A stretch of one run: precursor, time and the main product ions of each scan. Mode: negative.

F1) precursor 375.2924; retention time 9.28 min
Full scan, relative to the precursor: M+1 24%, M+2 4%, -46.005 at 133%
281.245=999

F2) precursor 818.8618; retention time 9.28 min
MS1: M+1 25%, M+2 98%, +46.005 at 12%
126.905=999
196.844=21
198.840=12
242.790=14
288.779=46
290.773=11

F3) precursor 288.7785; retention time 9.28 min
126.906=999

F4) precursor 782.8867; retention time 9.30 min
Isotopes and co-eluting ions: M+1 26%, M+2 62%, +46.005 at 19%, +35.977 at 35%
126.905=999
288.778=35

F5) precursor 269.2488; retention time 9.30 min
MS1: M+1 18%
269.249=999

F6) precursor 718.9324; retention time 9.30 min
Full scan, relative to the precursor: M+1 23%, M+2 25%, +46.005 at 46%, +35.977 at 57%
126.905=999
242.790=11
288.779=14
312.290=17

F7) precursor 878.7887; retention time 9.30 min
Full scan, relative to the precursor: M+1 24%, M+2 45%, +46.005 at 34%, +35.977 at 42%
116.929=15
126.905=999
240.793=29
242.789=18
288.779=115
290.776=30

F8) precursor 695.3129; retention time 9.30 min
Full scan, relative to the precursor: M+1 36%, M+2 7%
126.905=999
695.313=294

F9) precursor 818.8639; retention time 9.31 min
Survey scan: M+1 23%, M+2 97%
126.905=999
196.843=19
288.778=34
290.775=11

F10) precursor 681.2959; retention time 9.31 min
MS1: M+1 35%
126.905=999
312.292=96
681.295=110

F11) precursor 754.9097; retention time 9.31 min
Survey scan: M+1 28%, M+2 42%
112.987=13
126.905=999
196.839=11
240.794=16
242.783=10
242.792=29

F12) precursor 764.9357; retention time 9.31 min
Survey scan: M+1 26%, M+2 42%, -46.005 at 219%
126.905=999
242.789=10
288.781=16

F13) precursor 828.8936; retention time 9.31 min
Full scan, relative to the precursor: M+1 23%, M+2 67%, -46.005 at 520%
126.905=999
172.912=27
288.779=21

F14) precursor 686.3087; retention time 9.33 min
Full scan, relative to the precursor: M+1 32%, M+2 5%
126.905=999
196.842=56
312.293=166
313.294=70
641.575=45

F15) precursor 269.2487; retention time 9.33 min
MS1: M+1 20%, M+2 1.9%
269.249=999

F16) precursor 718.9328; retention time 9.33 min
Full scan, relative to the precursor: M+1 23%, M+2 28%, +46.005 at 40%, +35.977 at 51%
126.905=999
172.911=13
288.778=14
312.291=13

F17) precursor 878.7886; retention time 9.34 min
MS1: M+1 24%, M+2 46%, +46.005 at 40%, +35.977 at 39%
116.930=15
126.905=999
172.908=12
240.792=24
242.792=27
288.778=91
290.775=22
433.280=11

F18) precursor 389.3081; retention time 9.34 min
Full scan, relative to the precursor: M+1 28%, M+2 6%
329.290=999

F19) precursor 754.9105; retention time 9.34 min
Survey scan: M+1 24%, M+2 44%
112.984=15
126.905=999
240.790=11
281.249=12
290.774=13

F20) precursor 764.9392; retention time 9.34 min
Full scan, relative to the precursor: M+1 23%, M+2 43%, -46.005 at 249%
126.905=999
172.910=25

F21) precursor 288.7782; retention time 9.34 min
126.904=999

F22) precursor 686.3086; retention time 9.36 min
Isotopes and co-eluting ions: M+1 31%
126.905=999
240.792=70
255.231=40
312.295=104
641.579=62
642.574=55

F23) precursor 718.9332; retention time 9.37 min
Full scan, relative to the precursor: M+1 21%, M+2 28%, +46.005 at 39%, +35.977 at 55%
126.905=999
288.777=15

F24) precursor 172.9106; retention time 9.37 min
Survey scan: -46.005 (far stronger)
154.944=999

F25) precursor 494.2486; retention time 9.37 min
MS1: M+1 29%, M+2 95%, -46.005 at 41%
363.182=999
433.260=943

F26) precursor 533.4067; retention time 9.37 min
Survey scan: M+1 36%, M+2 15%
126.905=201
473.383=999
474.387=509
475.386=61

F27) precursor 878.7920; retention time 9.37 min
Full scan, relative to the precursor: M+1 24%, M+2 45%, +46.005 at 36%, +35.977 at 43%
126.905=999
172.910=12
196.844=11
240.790=16
242.791=19
244.788=11
288.778=89
290.773=45

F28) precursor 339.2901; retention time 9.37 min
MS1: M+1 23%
339.284=999

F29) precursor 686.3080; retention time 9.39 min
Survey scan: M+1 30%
126.905=999
264.989=61
312.287=161
313.297=46
476.270=45
516.289=46
641.574=141

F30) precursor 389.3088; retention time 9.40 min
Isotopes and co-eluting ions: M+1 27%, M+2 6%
329.290=999
330.291=680

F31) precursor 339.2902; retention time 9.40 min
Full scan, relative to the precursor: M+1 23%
339.201=999

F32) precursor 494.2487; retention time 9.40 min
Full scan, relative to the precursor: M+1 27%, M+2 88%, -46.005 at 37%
363.181=975
433.261=999

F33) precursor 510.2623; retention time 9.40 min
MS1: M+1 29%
126.905=999

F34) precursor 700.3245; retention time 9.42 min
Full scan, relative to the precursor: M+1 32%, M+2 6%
126.905=350
264.988=44
305.002=95
312.292=999
312.315=33
313.295=193
314.297=26
405.040=31
416.254=38
448.390=31
456.266=92
457.274=33
476.275=152
477.279=44
496.281=133
516.293=81
517.289=69
540.266=37
641.571=254
642.580=82

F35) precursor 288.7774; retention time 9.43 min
126.904=999

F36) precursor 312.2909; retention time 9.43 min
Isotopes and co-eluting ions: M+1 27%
126.904=999
187.038=999

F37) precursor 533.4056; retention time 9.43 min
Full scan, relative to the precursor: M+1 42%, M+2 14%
126.905=380
473.386=999
474.386=206
475.386=72

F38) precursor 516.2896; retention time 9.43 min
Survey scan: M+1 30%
126.905=999
365.166=327
473.389=379

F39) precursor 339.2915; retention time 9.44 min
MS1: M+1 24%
339.292=999

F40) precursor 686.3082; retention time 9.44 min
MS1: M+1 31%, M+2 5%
126.905=999
196.841=69
312.292=431
343.025=64
496.282=93
641.574=171

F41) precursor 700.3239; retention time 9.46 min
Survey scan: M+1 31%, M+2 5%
126.905=417
264.990=58
265.985=27
305.008=42
312.291=999
313.293=143
314.297=30
436.262=42
456.269=90
457.268=41
476.277=163
477.278=25
496.115=34
496.281=165
497.281=31
497.293=25
504.182=30
516.290=163
517.290=43
518.289=34
540.277=45
560.276=31
581.294=26
641.571=220
642.582=60

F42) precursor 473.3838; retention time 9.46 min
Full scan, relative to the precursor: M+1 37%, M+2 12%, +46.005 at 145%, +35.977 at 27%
473.283=533
473.385=999

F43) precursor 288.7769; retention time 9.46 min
126.906=999

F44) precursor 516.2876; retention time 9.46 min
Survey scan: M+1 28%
112.986=910
126.904=977
473.384=999

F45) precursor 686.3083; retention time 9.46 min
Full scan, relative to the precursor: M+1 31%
126.905=999
264.992=71
312.279=70
312.289=194
313.299=114
456.267=118
476.273=138
497.274=52
641.576=110

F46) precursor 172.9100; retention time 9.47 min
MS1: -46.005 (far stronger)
154.948=999

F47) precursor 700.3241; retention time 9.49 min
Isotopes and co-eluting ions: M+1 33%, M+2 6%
126.904=310
254.824=24
264.990=51
304.997=36
305.007=46
312.291=999
313.297=129
314.298=40
426.281=39
436.265=25
456.266=109
476.275=138
477.284=42
496.283=96
497.283=32
516.288=145
540.271=40
641.574=212
642.575=106

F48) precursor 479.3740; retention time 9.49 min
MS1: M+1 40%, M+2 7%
421.281=999

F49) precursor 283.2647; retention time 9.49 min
267.780=152
283.266=999

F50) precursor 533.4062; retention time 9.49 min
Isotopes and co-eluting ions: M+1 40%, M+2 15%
126.905=138
472.312=34
473.343=36
473.384=999
474.386=396
475.387=113

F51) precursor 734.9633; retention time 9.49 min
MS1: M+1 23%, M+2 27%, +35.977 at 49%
106.066=14
112.988=16
126.905=999
198.841=22
288.780=23

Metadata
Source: Asparagopsis taxiformis
Mass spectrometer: Bruker timsTOF
Time: Summer
Sampling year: 2022
Material: gametophyte thalli
This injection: fractiontype: B'; month: 8; chromatography: Reversed phase; Phenomenex Kinetex C18 (50 x 2.1mm,1.7um)
Title: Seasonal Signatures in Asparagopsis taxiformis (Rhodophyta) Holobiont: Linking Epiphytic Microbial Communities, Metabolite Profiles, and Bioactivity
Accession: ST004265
